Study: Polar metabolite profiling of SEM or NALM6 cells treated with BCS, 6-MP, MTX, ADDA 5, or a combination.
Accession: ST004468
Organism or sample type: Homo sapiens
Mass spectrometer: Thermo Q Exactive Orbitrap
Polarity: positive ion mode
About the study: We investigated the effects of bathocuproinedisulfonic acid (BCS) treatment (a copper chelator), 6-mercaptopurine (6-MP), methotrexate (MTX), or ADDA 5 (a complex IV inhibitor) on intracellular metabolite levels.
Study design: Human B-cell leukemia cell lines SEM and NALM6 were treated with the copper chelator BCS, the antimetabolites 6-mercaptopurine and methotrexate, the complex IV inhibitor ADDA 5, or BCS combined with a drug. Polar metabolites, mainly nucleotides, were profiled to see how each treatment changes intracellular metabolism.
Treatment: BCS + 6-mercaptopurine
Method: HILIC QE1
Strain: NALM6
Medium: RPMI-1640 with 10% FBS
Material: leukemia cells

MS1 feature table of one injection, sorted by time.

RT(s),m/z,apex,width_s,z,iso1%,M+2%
291,396.198,2.7e5,16,-,-,-
291,266.113,2.1e5,14,-,-,-
291,270.315,1.8e5,40,-,-,-
291,158.190,1.6e5,27,-,-,-
291,419.113,1.6e5,59,-,-,-
291,240.097,1.4e5,49,-,-,-
291,250.118,1.3e5,83,-,-,-
293,253.079,4.8e5,21,-,-,-
293,215.055,2.9e5,53,-,-,-
293,304.113,2.7e5,59,-,-,-
293,137.045,1.9e5,16,-,-,-
293,322.093,1.9e5,8,-,-,-
293,445.177,1.8e5,78,-,-,-
293,502.243,1.6e5,72,-,-,-
293,223.071,1.1e5,14,-,-,-
293,202.090,1.1e5,11,-,-,-
294,140.034,3.0e5,34,-,-,-
294,228.097,2.4e5,32,-,-,-
294,237.086,1.8e5,30,-,-,-
294,203.111,1.2e5,14,-,-,-
296,158.068,3.6e5,21,-,-,-
297,109.063,5.5e5,19,-,-,-
297,155.068,4.5e5,18,-,-,-
297,104.053,3.4e5,21,-,-,-
297,172.067,3.2e5,16,-,-,-
297,166.053,2.0e5,14,-,-,-
297,206.101,1.9e5,37,-,-,-
297,216.097,1.6e5,13,-,-,-
297,140.044,1.5e5,16,-,-,-
297,158.081,1.4e5,16,-,-,-
297,202.180,1.3e5,61,-,-,-
299,86.060,5.4e5,37,-,-,-
299,314.134,3.8e5,37,-,-,-
299,205.106,2.2e5,40,-,-,-
301,296.123,2.4e5,45,-,-,-
301,146.060,1.7e5,19,-,-,-
302,216.134,9.1e5,21,-,-,-
302,217.082,4.4e5,53,-,-,-
302,229.199,1.6e5,46,-,-,-
302,198.104,1.4e5,18,-,-,-
